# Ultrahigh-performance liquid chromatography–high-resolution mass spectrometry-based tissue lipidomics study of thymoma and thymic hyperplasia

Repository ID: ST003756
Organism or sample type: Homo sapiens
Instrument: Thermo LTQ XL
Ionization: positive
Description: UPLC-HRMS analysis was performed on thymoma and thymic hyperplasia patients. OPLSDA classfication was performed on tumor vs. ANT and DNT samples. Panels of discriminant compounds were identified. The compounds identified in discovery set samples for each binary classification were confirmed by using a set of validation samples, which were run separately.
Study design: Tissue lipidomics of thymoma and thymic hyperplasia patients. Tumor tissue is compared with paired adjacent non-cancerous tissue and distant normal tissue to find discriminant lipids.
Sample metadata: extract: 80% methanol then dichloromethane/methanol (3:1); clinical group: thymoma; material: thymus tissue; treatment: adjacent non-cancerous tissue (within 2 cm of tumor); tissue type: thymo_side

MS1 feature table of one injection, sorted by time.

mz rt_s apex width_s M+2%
485.288 52 9.3e3 7 -
371.363 52 8.4e3 10 -
746.561 52 8.3e3 7 -
311.294 52 8.3e3 5 -
385.359 52 6.2e3 11 -
254.285 52 6.0e3 7 -
902.675 52 5.5e3 4 -
512.414 53 6.0e4 6 -
400.342 53 5.8e4 6 -
726.565 53 3.7e4 4 -
463.129 53 3.1e4 6 25
710.577 53 2.7e4 7 -
754.602 53 2.6e4 6 -
702.534 53 2.0e4 6 -
332.331 53 1.8e4 14 -
656.487 53 1.7e4 6 -
526.409 53 1.3e4 6 -
508.186 53 1.2e4 5 -
312.326 53 1.0e4 9 -
539.549 53 9.2e3 4 -
429.505 53 8.3e3 8 -
370.295 53 7.9e3 10 -
858.649 53 7.7e3 7 -
443.394 53 7.5e3 12 -
595.611 53 7.5e3 4 -
966.380 53 7.1e3 8 -
336.326 54 5.4e4 6 9
326.305 54 3.9e4 8 -
399.394 54 3.4e4 6 -
384.336 54 1.7e4 25 -
674.460 54 1.4e4 6 -
594.375 54 1.3e4 8 -
654.330 54 1.1e4 5 -
314.269 54 9.3e3 15 -
814.622 54 9.2e3 13 -
278.269 54 8.9e3 5 -
520.434 54 8.6e3 6 -
727.579 54 8.4e3 4 -
772.548 54 7.9e3 4 -
457.435 54 7.9e3 9 -
